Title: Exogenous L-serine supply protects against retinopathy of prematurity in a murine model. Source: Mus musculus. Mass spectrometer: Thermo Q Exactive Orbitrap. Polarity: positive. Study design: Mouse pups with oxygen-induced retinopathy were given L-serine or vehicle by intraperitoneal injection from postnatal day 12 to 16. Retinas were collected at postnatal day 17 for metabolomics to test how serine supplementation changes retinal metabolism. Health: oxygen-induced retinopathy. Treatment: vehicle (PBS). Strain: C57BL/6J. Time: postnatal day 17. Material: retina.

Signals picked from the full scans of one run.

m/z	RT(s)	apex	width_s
308.090	787	5.8e4	10
177.099	787	5.3e4	11
565.082	787	3.6e4	13
160.073	787	2.9e4	9
364.993	787	2.8e4	26
158.092	787	2.8e4	10
179.982	787	2.5e4	19
305.026	789	8.0e4	20
372.543	789	6.7e4	10
389.131	789	5.8e4	11
128.070	789	4.9e4	13
142.056	789	4.2e4	14
88.458	789	3.7e4	19
221.853	789	3.3e4	13
84.675	790	4.7e4	13
78.357	790	4.4e4	22
133.995	790	4.0e4	11
176.059	790	3.7e4	13
159.039	790	3.7e4	11
157.258	790	3.5e4	12
97.076	790	3.3e4	17
69.893	790	2.7e4	12
187.152	790	2.6e4	18
422.977	790	2.3e4	20
245.089	792	1.3e5	12
82.066	792	1.2e5	14
103.776	792	6.0e4	9
104.367	792	5.3e4	9
84.676	792	5.1e4	12
78.358	792	4.9e4	11
88.458	792	3.9e4	15
69.893	792	3.8e4	9
479.049	792	3.8e4	12
115.537	792	3.0e4	14
96.081	792	2.7e4	7
86.820	792	2.5e4	9
87.717	792	2.3e4	9
183.043	792	2.3e4	12
82.953	792	2.3e4	13
167.990	792	2.2e4	11
338.029	793	2.3e5	12
209.016	793	5.5e4	14
78.357	793	5.3e4	11
84.676	793	5.3e4	15
441.093	793	5.2e4	8
574.766	793	3.3e4	8
279.573	793	3.0e4	15
84.640	793	2.7e4	16
187.150	793	2.7e4	14
489.742	793	2.5e4	8
299.969	794	4.7e4	24
282.117	794	4.5e4	9
195.122	794	3.3e4	36
133.996	794	3.0e4	14
88.459	794	2.6e4	6
684.017	794	2.5e4	8
103.779	794	2.5e4	8
86.822	794	2.4e4	8
226.454	794	2.2e4	20
86.075	796	1.7e5	12
207.018	796	1.0e5	15
271.131	796	6.0e4	15
165.992	796	4.2e4	12
157.260	796	2.9e4	12
88.113	796	2.8e4	219
115.537	796	2.3e4	16
185.989	796	2.2e4	23
69.024	797	4.6e4	13
69.045	797	3.6e4	5
120.966	797	3.0e4	14
360.011	798	2.5e4	8
245.076	798	2.4e4	9
241.985	799	3.0e4	27
449.076	801	8.6e4	10
298.052	801	5.1e4	9
132.049	802	4.6e4	13
465.050	802	2.4e4	8
431.101	803	1.1e5	9
444.030	803	6.4e4	10
606.082	805	6.2e4	9
152.056	805	5.1e4	14
158.092	805	4.0e4	10
200.997	805	2.2e4	12
108.056	806	8.7e4	49
176.961	806	7.0e4	13
405.008	806	4.7e4	9
352.116	806	2.4e4	9
120.065	807	1.3e5	16
104.090	807	1.1e5	13
101.060	807	7.9e4	10
144.950	807	3.1e4	38
104.052	809	1.1e5	14
100.076	809	8.3e4	19
192.032	809	2.5e4	12
318.176	810	3.5e4	16
254.938	810	2.2e4	9
385.058	811	5.6e4	7
342.016	811	3.7e4	36
347.073	811	3.6e4	7
145.013	811	3.1e4	8
246.079	812	1.2e5	16
389.120	812	9.2e4	8
284.032	812	6.5e4	8
325.091	812	5.6e4	7
132.104	812	2.8e4	28
149.013	812	2.4e4	14
86.046	812	2.2e4	11
190.107	814	7.4e4	287
139.123	814	6.4e4	21
105.954	814	5.3e4	65
184.163	814	5.0e4	12
237.910	814	4.2e4	32
183.936	814	3.7e4	20
166.026	814	3.6e4	8
198.088	814	3.5e4	19
145.013	814	3.2e4	27
192.887	814	2.8e4	7
171.137	814	2.4e4	16
172.071	815	3.7e4	10
157.257	815	3.2e4	29
115.537	815	3.0e4	28
367.009	815	3.0e4	10
184.126	815	2.6e4	19
184.760	815	2.5e4	16
629.043	815	2.5e4	27
190.059	815	2.5e4	37
69.893	815	2.3e4	24
130.086	815	2.3e4	14
172.152	815	2.2e4	18
128.107	815	2.2e4	216
264.047	817	1.5e5	29
184.253	817	5.4e4	19
818.205	817	4.8e4	11
451.141	817	3.7e4	15
103.123	817	3.1e4	297
100.645	817	3.0e4	20
91.685	817	2.7e4	20
372.123	818	1.5e5	15
796.223	818	1.4e5	12
635.139	818	1.1e5	12
250.037	818	5.7e4	19
162.087	818	5.7e4	8
556.137	818	4.9e4	7
275.567	818	3.4e4	7
167.070	818	2.7e4	12
170.064	818	2.5e4	20
78.357	818	2.3e4	29
88.457	818	2.2e4	13
165.113	818	2.2e4	30
86.111	818	2.2e4	18
263.049	820	1.9e5	27
308.080	820	1.7e5	8
140.010	820	1.1e5	16
103.955	820	9.5e4	27
264.054	820	7.3e4	21
166.062	820	6.6e4	16
78.357	820	4.9e4	17
176.961	820	4.2e4	10
88.457	820	4.1e4	12
462.152	820	3.4e4	16
115.537	820	3.4e4	8
69.893	820	3.3e4	25
157.259	820	3.3e4	15
279.572	820	3.2e4	15
183.388	820	2.8e4	20
257.266	820	2.7e4	20
80.974	820	2.6e4	13
84.510	820	2.3e4	16
83.790	820	2.2e4	17
79.533	820	2.2e4	8
484.115	821	7.8e4	10
185.121	821	7.7e4	16
183.380	821	7.2e4	14
184.769	821	6.6e4	15
367.265	821	3.5e4	15
116.107	821	3.3e4	23
345.077	821	3.0e4	20
353.833	821	3.0e4	23
184.761	821	2.9e4	17
462.148	821	2.7e4	21
78.326	821	2.7e4	13
100.646	821	2.4e4	24
905.823	821	2.3e4	25
382.074	821	2.3e4	19
188.037	822	6.2e4	230
84.675	822	3.8e4	17
133.995	822	3.7e4	15
69.892	822	3.1e4	15
298.569	822	3.1e4	7
683.997	822	2.3e4	8
202.976	824	6.9e4	21
184.254	824	5.8e4	20
133.996	824	3.3e4	13
104.090	824	3.0e4	14
261.973	824	3.0e4	32
364.063	824	2.9e4	19
198.123	824	2.7e4	123
263.053	825	2.6e5	28
198.097	825	4.7e4	9
78.356	825	4.0e4	22
574.739	825	2.8e4	9
260.043	825	2.6e4	8
629.034	825	2.6e4	13
78.326	825	2.3e4	18
69.866	825	2.3e4	14
367.268	825	2.2e4	8
203.052	826	2.1e5	10
340.027	826	1.1e5	57
103.956	826	1.0e5	27
304.161	826	5.2e4	8
84.674	826	3.6e4	9
210.087	827	9.1e4	10
134.081	827	8.8e4	12
410.179	827	6.0e4	9
444.030	827	5.9e4	15
181.108	827	3.3e4	9
122.071	827	2.7e4	14
228.110	827	2.4e4	9
144.950	829	2.8e4	55
98.060	829	2.7e4	13
103.076	829	2.7e4	91
449.087	829	2.4e4	13
111.075	829	2.2e4	19
93.045	830	2.7e4	34
88.022	831	2.4e4	22
223.074	833	1.8e5	12
243.073	833	6.9e4	18
268.102	833	6.4e4	9
306.074	833	3.0e4	6
249.095	833	2.7e4	12
363.998	834	5.3e4	25
246.155	834	3.6e4	13
290.084	834	2.9e4	8
145.014	834	2.6e4	33
222.028	835	1.0e5	31
106.050	835	3.5e4	19
284.032	836	8.0e4	30
250.092	842	5.7e4	28
406.144	842	4.6e4	8
424.101	842	3.0e4	8
298.096	842	2.4e4	24
103.955	843	8.7e4	16
262.139	843	4.2e4	9
527.156	843	4.1e4	11
192.032	843	2.8e4	127
522.201	843	2.4e4	10
184.119	846	1.8e5	5
329.156	848	2.3e4	9
200.997	848	2.3e4	102
148.060	852	1.0e5	31
136.062	852	8.8e4	95
132.104	852	3.9e4	5
133.073	852	3.4e4	5
188.073	852	2.8e4	22
148.003	852	2.2e4	9
309.137	854	3.3e4	31
98.984	855	1.4e5	23
276.154	855	1.1e5	11
88.051	858	2.5e4	253
371.603	859	1.8e5	8
742.198	859	9.7e4	8
456.121	859	4.0e4	8
434.139	859	2.9e4	7
156.101	860	1.8e5	15
218.149	860	2.6e4	35
102.092	862	3.4e4	62
120.102	863	1.8e5	41
218.124	867	2.3e4	11
118.086	869	1.8e5	42
241.129	869	9.9e4	12
225.123	869	2.3e4	14
129.102	870	9.3e4	27
247.139	874	2.3e4	8
219.133	876	6.8e4	8
176.961	880	8.2e4	102
215.015	880	6.4e4	89
250.987	880	4.3e4	265
198.943	880	3.3e4	88
190.118	880	2.6e4	10
232.140	881	2.9e4	18
184.028	882	5.0e4	17
103.955	888	7.2e4	18
537.097	889	6.9e4	11
486.062	889	3.2e4	10
184.027	895	4.2e4	21
276.920	899	2.5e4	77
126.091	900	2.4e4	26
103.955	903	8.1e4	15
160.180	909	9.1e4	72
103.955	909	7.9e4	11
142.948	909	4.3e4	77
115.070	910	2.5e4	165
218.984	910	2.2e4	88
106.086	914	1.6e5	32
205.118	914	9.2e4	10
220.925	914	4.5e4	68
103.955	921	8.2e4	14
290.145	921	7.5e4	11
262.139	923	1.0e5	10
617.947	924	3.1e4	28
618.197	924	2.4e4	40
617.820	924	2.2e4	21
229.050	925	2.4e5	42
281.047	925	9.1e4	44
247.108	925	4.2e4	32
263.037	927	4.0e4	43
263.082	927	2.4e4	35
705.938	927	2.3e4	25
239.001	930	1.7e5	50
128.953	930	4.8e4	43
706.081	930	3.0e4	14
254.938	930	2.8e4	95
235.060	930	2.7e4	40
618.072	931	3.5e4	34
328.063	932	4.1e4	5
306.081	932	3.9e4	8
90.092	934	1.8e5	20
118.123	935	5.9e4	43
321.970	936	6.6e4	9
660.172	936	5.6e4	7
343.941	936	4.2e4	10
118.065	936	2.6e4	15
184.028	936	2.2e4	18
84.045	938	2.2e5	9
130.050	938	1.9e5	11
189.123	938	1.3e5	21
240.049	938	1.2e5	9
223.045	938	1.2e5	174
176.034	938	9.2e4	9
166.049	938	7.9e4	9
425.139	938	7.0e4	9
138.018	938	6.7e4	9
222.039	938	5.6e4	9
400.053	938	4.7e4	9
102.055	938	3.7e4	25
156.029	938	3.7e4	9
152.034	938	3.6e4	9
291.071	938	3.6e4	49
681.101	938	3.6e4	9
268.044	938	3.3e4	9
828.420	938	3.1e4	35
174.039	938	2.9e4	7
184.118	938	2.7e4	27
527.123	938	2.7e4	13
366.040	940	1.0e5	15
422.035	940	5.3e4	11
687.108	940	3.0e4	11
401.049	940	2.9e4	13
172.096	940	2.7e4	221
372.149	940	2.6e4	15
276.155	941	1.1e5	10
304.123	941	3.2e4	15
382.014	941	2.5e4	13
103.955	942	8.3e4	21
993.303	945	2.2e4	5
621.567	945	2.2e4	26
709.932	946	9.7e4	31
621.693	946	2.2e4	14
621.317	948	3.5e4	28
710.219	949	6.0e4	32
710.362	949	4.3e4	24
827.920	949	2.9e4	33
709.646	949	2.8e4	25
399.144	949	2.4e4	39
709.789	950	6.0e4	33
160.075	950	3.2e4	20
621.442	952	2.7e4	30
621.191	952	2.2e4	10
144.102	953	4.5e4	10
233.149	955	2.5e5	10
84.081	955	2.3e4	152
710.075	956	9.0e4	32
710.505	959	2.2e4	36
144.950	960	2.4e4	32
349.074	967	3.2e4	51
72.081	970	2.0e5	54
103.955	970	8.8e4	22
247.108	970	7.1e4	46
263.037	970	5.7e4	50
138.058	970	5.1e4	130
224.094	971	1.8e5	461
105.954	971	4.0e4	94
175.119	973	3.7e4	52
145.013	973	2.6e4	17
263.082	974	4.4e4	46
142.948	975	4.1e4	51
297.021	975	2.9e4	48
235.060	977	2.9e4	50
276.920	977	2.8e4	51
316.978	977	2.2e4	48
103.955	979	1.0e5	11
145.014	979	2.3e4	15
70.066	981	6.4e4	43
138.105	982	6.4e4	25
130.097	984	1.1e5	26
160.180	984	1.0e5	51
144.950	984	2.7e4	22
75.076	984	2.4e4	28
176.961	985	7.1e4	58
198.943	985	2.8e4	50
